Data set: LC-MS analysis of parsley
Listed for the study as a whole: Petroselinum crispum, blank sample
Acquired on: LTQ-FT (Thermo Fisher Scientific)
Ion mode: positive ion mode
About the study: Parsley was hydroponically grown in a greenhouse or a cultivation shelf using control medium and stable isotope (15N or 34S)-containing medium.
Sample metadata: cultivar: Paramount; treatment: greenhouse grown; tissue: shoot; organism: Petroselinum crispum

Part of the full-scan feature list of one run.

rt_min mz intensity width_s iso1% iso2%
102.08 132.8821 4.4e4 7 - -
102.08 664.3372 2.6e4 14 42 -
102.08 647.3495 2.6e4 8 35 -
102.11 717.4240 9.1e4 10 29 -
102.11 706.4078 7.6e4 11 31 -
102.11 485.2792 7.3e4 10 - -
102.11 575.3298 5.0e4 10 - -
102.14 668.3879 3.2e4 8 41 -
102.16 1104.9882 3.6e4 46 - -
102.16 850.0020 3.0e4 51 - -
102.19 744.5084 4.6e4 20 48 -
102.22 650.0205 4.7e4 14 - -
102.24 1074.6539 4.3e4 12 49 19
102.24 442.0154 3.2e4 14 - -
102.24 783.4690 2.8e4 11 - -
102.26 650.0117 5.9e4 19 - -
102.26 613.9026 4.7e4 13 - -
102.29 761.4877 7.2e4 11 40 -
102.31 526.1950 7.2e4 36 - -
102.31 650.0016 6.7e4 19 - -
102.31 752.4503 5.6e4 17 44 -
102.31 613.8918 5.4e4 17 - -
102.31 480.4400 5.1e4 36 - -
102.31 690.6300 4.5e4 27 - -
102.31 624.3623 4.5e4 13 - -
102.31 552.5029 4.3e4 13 - -
102.31 1381.2126 3.7e4 15 - -
102.31 442.0060 3.5e4 43 - -
102.31 634.3664 3.1e4 13 27 -
102.31 409.2668 3.0e4 22 - -
102.31 620.3190 3.0e4 15 44 -
102.31 623.2334 2.7e4 13 - -
102.31 334.8551 2.7e4 15 - -
102.31 381.0407 2.6e4 8 - -
102.34 531.3034 8.1e4 10 21 -
102.34 441.2527 6.4e4 10 - -
102.34 662.3813 6.3e4 10 28 -
102.34 124.0764 5.4e4 8 - -
102.34 661.3971 5.3e4 10 - -
102.34 703.4077 3.3e4 10 - -
102.37 620.3945 5.1e4 15 50 80
102.37 480.4510 4.6e4 16 - -
102.37 676.4325 3.2e4 10 - -
102.37 620.4139 2.6e4 15 46 -
102.46 1030.6270 5.1e4 11 82 23
102.46 649.9826 3.5e4 8 - -
102.46 526.1725 3.2e4 12 - -
102.48 866.5456 4.3e4 11 - -
102.55 581.5680 7.5e4 6 - -
102.55 526.1817 7.2e4 6 - -
102.55 649.9857 6.4e4 6 - -
102.55 600.2719 6.4e4 6 - -
102.55 480.4281 5.4e4 8 - -
102.55 552.4902 4.2e4 6 - -
102.55 729.3522 3.3e4 12 - -
102.55 576.2999 3.2e4 13 36 -
102.58 487.2765 1.3e5 11 21 -
102.58 597.2388 6.2e4 16 16 -
102.58 581.2667 5.8e4 16 16 -
102.58 470.2645 5.0e4 13 - -
102.58 397.2259 5.0e4 8 - -
102.58 690.6122 4.7e4 9 - -
102.58 1104.9611 3.5e4 8 - -
102.58 441.9943 3.0e4 9 - -
102.58 849.9782 2.8e4 8 - -
102.61 577.3286 1.3e5 13 53 11
102.61 597.2545 1.1e5 16 50 13
102.61 559.3169 1.1e5 10 20 10
102.61 577.3589 9.0e4 14 7 -
102.61 617.3703 8.9e4 10 - -
102.61 581.5795 7.3e4 7 - -
102.61 632.4065 6.4e4 13 25 -
102.61 649.9981 6.2e4 7 - -
102.61 613.8884 5.0e4 7 - -
102.61 736.6676 4.7e4 27 - -
102.61 115.2708 4.2e4 13 - -
102.61 552.5016 4.0e4 19 - -
102.61 659.3813 3.3e4 10 - -
102.61 618.3544 3.1e4 8 - -
102.61 1004.5326 2.6e4 30 - -
102.63 526.1900 6.6e4 16 - -
102.63 576.3642 5.2e4 14 21 39
102.63 590.3416 4.7e4 13 - -
102.63 480.4354 4.1e4 13 - -
102.63 442.0015 3.0e4 16 - -
102.66 650.0154 4.6e4 8 - -
102.66 613.9039 3.7e4 10 - -
102.66 581.3128 3.6e4 14 28 -
102.66 576.3725 3.1e4 13 27 22
102.69 581.6052 4.4e4 13 - -
102.69 526.2150 4.2e4 13 - -
102.69 613.9124 3.3e4 11 - -
102.69 736.6872 3.2e4 12 - -
102.72 352.3215 1.0e5 9 24 -
102.72 607.2569 8.2e4 9 30 -
102.72 986.5981 5.6e4 17 61 20
102.72 526.2079 5.2e4 26 - -
102.74 728.4972 7.3e4 12 40 14
102.74 866.5452 6.3e4 7 45 15
102.74 822.5394 3.2e4 9 60 -
102.77 554.2397 5.4e4 12 - -
102.79 685.3253 5.1e4 16 - -
102.79 535.3086 4.8e4 9 - -
102.79 533.2876 2.7e4 6 - -
102.81 106.4651 3.0e4 6 - -
102.84 942.5721 9.7e4 14 51 20
102.84 532.3348 3.7e4 14 38 23
102.84 649.9845 3.5e4 8 - -
102.84 849.9916 2.6e4 14 - -
102.87 537.2590 1.2e5 16 15 -
102.87 443.2502 1.1e5 11 9 -
102.87 546.3184 5.7e4 16 39 11
102.87 963.5019 4.8e4 18 60 -
102.87 616.3552 4.3e4 14 - -
102.87 553.2171 4.2e4 15 - -
102.87 353.1996 3.8e4 10 - -
102.87 850.0023 2.9e4 8 - -
102.87 616.3380 2.7e4 11 - -
102.89 588.3796 1.2e5 14 19 7
102.89 573.3436 1.1e5 13 16 9
102.89 547.3304 1.0e5 18 - -
102.89 581.5878 6.4e4 8 - -
102.89 650.0052 6.0e4 8 - -
102.89 526.1997 5.6e4 7 - -
102.89 615.3542 4.8e4 11 - -
102.89 613.8949 4.8e4 7 - -
102.89 736.6708 4.4e4 13 - -
102.89 537.2449 4.2e4 18 21 20
102.89 690.6302 4.1e4 13 - -
102.89 480.4445 3.8e4 10 - -
102.89 536.3109 3.6e4 16 21 -
102.89 552.5075 3.5e4 11 - -
102.89 1104.9829 3.0e4 12 - -
102.92 533.3305 7.2e4 13 12 -
102.92 534.2858 4.0e4 13 - -
102.92 532.3384 3.2e4 13 32 27
102.95 538.2663 6.2e4 21 - -
102.95 546.3038 3.4e4 13 - -
103.00 649.9897 4.1e4 18 - -
103.00 736.6516 3.0e4 13 - -
103.00 920.4751 3.0e4 17 - -
103.04 529.2726 9.0e4 8 28 -
103.04 473.3058 6.4e4 8 26 -
103.04 554.1773 5.8e4 8 29 29
103.04 536.3747 3.6e4 8 33 -
103.04 554.2429 3.6e4 8 - -
103.04 397.2379 2.8e4 8 - -
103.06 1003.6097 8.4e4 8 55 21
103.06 522.3590 7.6e4 8 39 -
103.06 526.1857 4.6e4 13 - -
103.06 613.8818 3.2e4 16 - -
103.06 480.4305 3.2e4 11 - -
103.11 555.3113 8.6e4 11 42 -
103.13 919.4724 6.7e4 16 - -
103.13 613.8935 3.8e4 13 - -
103.13 480.4457 3.6e4 30 - -
103.13 736.6643 3.1e4 13 - -
103.16 494.2426 1.3e5 9 - -
103.16 503.3037 1.2e5 13 - -
103.16 382.2119 3.5e4 14 - -
103.16 516.3096 2.7e4 15 - -
103.19 399.2234 1.1e5 12 - -
103.19 541.3168 4.9e4 13 21 -
103.19 555.3320 4.5e4 13 - -
103.19 489.2693 4.0e4 10 - -
103.21 544.3528 8.8e4 16 19 -
103.21 493.2349 7.0e4 13 - -
103.21 581.5978 5.9e4 15 - -
103.21 517.3194 5.8e4 11 15 -
103.21 529.3164 5.7e4 12 - -
103.21 491.2861 5.3e4 14 51 -
103.21 650.0142 5.3e4 15 - -
103.21 509.2084 4.6e4 15 - -
103.21 502.2945 4.5e4 13 - -
103.21 559.3302 4.2e4 13 - -
103.21 613.9065 4.2e4 18 - -
103.21 493.2225 3.3e4 15 - -
103.21 442.0163 3.0e4 17 - -
103.21 309.1730 3.0e4 13 - -
103.21 571.3272 2.9e4 12 - -
103.24 488.2994 1.2e5 15 - -
103.24 510.2165 9.3e4 9 - -
103.24 526.2126 4.8e4 12 - -
103.24 650.0253 4.8e4 5 - -
103.24 480.4563 3.3e4 8 - -
103.24 489.2658 3.0e4 15 - -
103.24 552.5234 2.8e4 14 - -
103.27 563.2665 6.7e4 18 30 -
103.27 875.4466 6.6e4 11 63 -
103.27 597.2723 6.2e4 12 21 21
103.27 581.2979 5.5e4 14 15 -
103.27 859.4721 3.2e4 11 30 -
103.33 546.5985 4.4e4 171 - -
103.36 513.2983 3.5e4 11 40 -
103.39 616.4152 6.0e4 11 - -
103.45 655.3779 6.2e4 15 46 -
103.48 650.0086 3.6e4 8 - -
103.48 613.8969 2.8e4 16 - -
103.51 526.2002 3.7e4 8 - -
103.51 581.5880 3.6e4 8 - -
103.53 450.2180 3.5e4 14 25 -
103.56 831.4204 4.1e4 12 49 -
103.56 649.9906 3.7e4 10 - -
103.56 600.3808 3.1e4 36 - -
103.56 355.1968 3.1e4 12 - -
103.56 526.1761 2.7e4 18 - -
103.56 581.5607 2.7e4 18 - -
103.59 472.2948 1.2e5 16 17 11
103.59 514.3056 7.9e4 14 17 13
103.59 337.1865 6.1e4 12 16 -
103.59 537.2717 4.2e4 14 20 -
103.59 500.3264 3.3e4 14 26 -
103.59 466.1917 3.1e4 12 - -
103.59 480.4359 3.0e4 32 - -
103.59 205.1953 3.0e4 20 - -
103.59 736.6564 2.7e4 19 - -
103.59 486.2744 2.6e4 10 - -
103.62 645.4168 3.5e4 15 - -
103.62 444.2450 2.9e4 16 30 -
103.65 526.1912 4.3e4 11 - -
103.65 566.4086 3.6e4 16 - -
103.65 613.8856 3.2e4 22 - -
103.65 690.6186 2.6e4 27 - -
103.69 736.6635 2.8e4 29 - -
103.78 610.1852 1.3e5 39 32 26
103.78 746.5226 5.1e4 23 47 20
103.81 536.1662 2.9e4 31 32 34
103.81 557.0956 2.6e4 31 - -
103.93 565.4051 1.1e5 20 42 10
103.93 602.4299 6.8e4 16 19 -
103.93 650.0189 4.1e4 14 - -
103.93 633.4165 3.2e4 54 - -
103.93 480.4528 2.8e4 16 - -
103.93 1381.2384 2.6e4 22 - -
103.97 661.4116 4.5e4 20 50 13
103.97 649.4114 2.7e4 41 43 -
104.03 581.5970 4.3e4 14 - -
104.03 526.2068 4.1e4 21 - -
104.07 400.2370 4.5e4 12 16 -
104.10 722.4371 1.1e5 16 35 8
104.17 650.0113 3.2e4 9 - -
104.23 808.5587 3.6e4 15 61 -
104.26 459.3263 3.4e4 17 39 -
104.29 931.5414 4.5e4 27 61 16
104.29 947.5160 3.3e4 24 57 19
104.32 649.9805 3.1e4 18 - -
104.35 393.2426 3.5e4 8 - -
104.39 678.4111 5.5e4 18 29 11
104.42 487.3213 1.1e5 14 33 -
104.42 411.2535 7.0e4 14 28 -
104.42 563.3852 5.8e4 14 39 -
104.42 522.3588 5.1e4 14 41 -
104.42 581.5588 4.3e4 8 - -
104.42 526.1763 4.0e4 8 - -
104.42 649.9739 3.8e4 8 - -
104.42 613.8646 3.0e4 12 - -
104.42 527.3022 3.0e4 18 41 -
104.42 592.4007 2.9e4 14 42 -
104.42 480.4231 2.7e4 16 - -
104.46 1047.6145 7.3e4 14 81 27
104.46 393.2429 4.7e4 8 26 -
104.46 606.4163 4.4e4 14 48 -
104.46 1031.5860 2.6e4 14 78 36
104.49 581.5713 4.0e4 24 - -
104.49 649.9892 3.8e4 20 - -
104.49 613.8826 2.8e4 24 - -
104.53 526.1867 3.7e4 14 - -
104.53 736.6548 2.7e4 20 - -
104.53 480.4304 2.5e4 14 - -
104.59 565.4050 4.0e4 16 33 -
104.59 601.4292 2.8e4 16 - -
104.62 581.5773 3.2e4 40 - -
104.72 526.1689 3.3e4 10 - -
104.76 584.4250 3.4e4 12 54 -
104.76 649.9706 3.2e4 10 - -
104.79 581.5499 3.6e4 13 - -
104.86 806.5425 5.9e4 15 48 9
104.93 507.3473 9.6e4 10 26 -
105.13 651.1552 4.8e4 14 24 -
